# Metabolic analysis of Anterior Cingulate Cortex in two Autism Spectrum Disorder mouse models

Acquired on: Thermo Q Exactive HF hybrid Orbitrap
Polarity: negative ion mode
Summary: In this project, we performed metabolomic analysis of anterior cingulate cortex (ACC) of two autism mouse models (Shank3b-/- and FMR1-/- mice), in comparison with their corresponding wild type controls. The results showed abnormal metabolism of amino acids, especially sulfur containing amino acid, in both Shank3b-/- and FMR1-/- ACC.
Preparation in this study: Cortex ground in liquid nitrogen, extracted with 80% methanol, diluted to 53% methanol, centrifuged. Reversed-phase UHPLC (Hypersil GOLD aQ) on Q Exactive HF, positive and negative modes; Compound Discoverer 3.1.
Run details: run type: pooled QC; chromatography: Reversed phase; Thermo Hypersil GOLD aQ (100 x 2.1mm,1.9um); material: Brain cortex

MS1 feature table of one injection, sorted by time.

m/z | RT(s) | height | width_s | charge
962.8108 | 587 | 1.9e5 | 4 | -
116.9515 | 587 | 1.9e5 | 13 | -
885.8665 | 587 | 1.5e5 | 3 | -
885.4652 | 588 | 2.4e5 | 3 | -
885.5448 | 588 | 2.1e5 | 3 | -
851.3308 | 588 | 1.4e5 | 7 | -
187.1344 | 588 | 2.6e5 | 4 | -
922.4450 | 588 | 1.9e5 | 2 | -
854.5215 | 588 | 1.3e5 | 3 | -
820.0983 | 588 | 1.7e5 | 3 | -
790.8083 | 589 | 1.2e5 | 5 | -
888.7869 | 589 | 1.6e5 | 2 | -
885.7464 | 589 | 1.3e5 | 8 | -
115.9164 | 589 | 1.4e5 | 8 | -
236.0425 | 590 | 1.2e5 | 4 | -
116.9525 | 590 | 1.7e5 | 5 | -
229.1451 | 591 | 2.4e5 | 5 | -
822.9471 | 591 | 1.6e5 | 3 | -
885.5018 | 591 | 1.3e5 | 3 | -
116.9065 | 593 | 1.7e5 | 5 | -
241.0547 | 593 | 1.4e5 | 4 | -
115.9161 | 593 | 1.3e5 | 4 | -
201.1136 | 593 | 1.4e5 | 5 | -
115.9433 | 594 | 2.5e5 | 9 | -
115.9165 | 596 | 1.2e5 | 4 | -
225.0084 | 599 | 1.5e5 | 5 | -
115.9161 | 599 | 1.4e5 | 5 | -
297.1352 | 599 | 1.3e5 | 5 | -
255.2278 | 600 | 1.9e5 | 2 | -
173.1188 | 600 | 2.6e5 | 4 | 1
199.1345 | 603 | 2.0e5 | 7 | -
115.9239 | 604 | 2.3e5 | 2 | -
197.1188 | 604 | 1.1e5 | 5 | -
241.0738 | 604 | 1.8e5 | 5 | -
116.9053 | 604 | 1.7e5 | 4 | -
115.9163 | 604 | 1.2e5 | 6 | -
228.1611 | 605 | 8.7e5 | 4 | 1
115.9251 | 605 | 1.9e5 | 4 | -
116.9329 | 605 | 1.4e5 | 12 | -
255.2278 | 606 | 1.8e5 | 4 | -
221.0825 | 606 | 2.5e5 | 4 | 1
115.9240 | 607 | 2.9e5 | 1 | -
115.8992 | 607 | 2.5e5 | 8 | -
115.9267 | 607 | 1.3e5 | 1 | -
115.9442 | 608 | 2.6e5 | 4 | -
116.9523 | 608 | 1.7e5 | 4 | -
166.0411 | 609 | 2.1e5 | 4 | -
149.0101 | 610 | 1.3e6 | 4 | 1
225.0628 | 610 | 1.9e5 | 4 | -
150.0097 | 610 | 1.3e5 | 4 | -
115.9165 | 610 | 1.3e5 | 12 | -
115.9430 | 611 | 2.5e5 | 4 | -
129.0927 | 612 | 9.9e5 | 7 | -
236.0426 | 615 | 1.2e5 | 4 | -
115.8996 | 615 | 2.4e5 | 4 | -
116.9071 | 615 | 1.5e5 | 3 | -
115.9168 | 615 | 1.3e5 | 12 | -
115.9442 | 616 | 2.6e5 | 9 | -
236.0386 | 617 | 1.3e5 | 7 | 1
160.9392 | 617 | 2.1e5 | 2 | -
115.9163 | 619 | 1.3e5 | 5 | -
141.0927 | 620 | 1.6e5 | 15 | -
163.0770 | 621 | 1.3e5 | 6 | -
116.9524 | 622 | 1.7e5 | 5 | -
236.0387 | 622 | 1.2e5 | 4 | -
115.8995 | 623 | 2.3e5 | 3 | -
116.9071 | 623 | 1.5e5 | 3 | -
160.9392 | 623 | 2.2e5 | 2 | -
115.9165 | 625 | 1.3e5 | 7 | -
265.1123 | 625 | 1.1e5 | 4 | -
115.9429 | 626 | 2.6e5 | 8 | -
115.9167 | 626 | 1.4e5 | 8 | -
255.2279 | 626 | 1.3e5 | 2 | -
116.9317 | 626 | 1.8e5 | 2 | -
472.2388 | 628 | 1.5e5 | 4 | 1
223.0290 | 629 | 7.1e5 | 4 | -
115.8982 | 629 | 2.7e5 | 9 | -
116.9058 | 629 | 1.7e5 | 9 | -
116.9315 | 630 | 1.7e5 | 3 | -
115.8994 | 630 | 2.3e5 | 4 | -
369.2292 | 631 | 4.4e5 | 6 | 1
115.9173 | 631 | 1.1e5 | 2 | -
115.9164 | 631 | 1.4e5 | 15 | -
115.9445 | 632 | 2.7e5 | 4 | -
160.9392 | 633 | 2.4e5 | 3 | -
115.9431 | 634 | 2.7e5 | 2 | -
115.9442 | 635 | 2.7e5 | 4 | -
301.1598 | 635 | 1.9e5 | 4 | -
116.9527 | 637 | 1.5e5 | 3 | -
235.9067 | 637 | 1.1e5 | 11 | -
115.9167 | 638 | 1.5e5 | 11 | -
236.0392 | 640 | 1.2e5 | 13 | -
299.0272 | 641 | 1.8e5 | 5 | -
201.1501 | 641 | 2.3e5 | 4 | -
243.1608 | 642 | 6.8e5 | 5 | 1
115.9445 | 642 | 2.4e5 | 1 | -
115.8983 | 644 | 2.9e5 | 7 | -
173.1188 | 645 | 2.6e5 | 5 | -
115.9167 | 645 | 1.5e5 | 7 | -
115.9432 | 645 | 2.8e5 | 3 | -
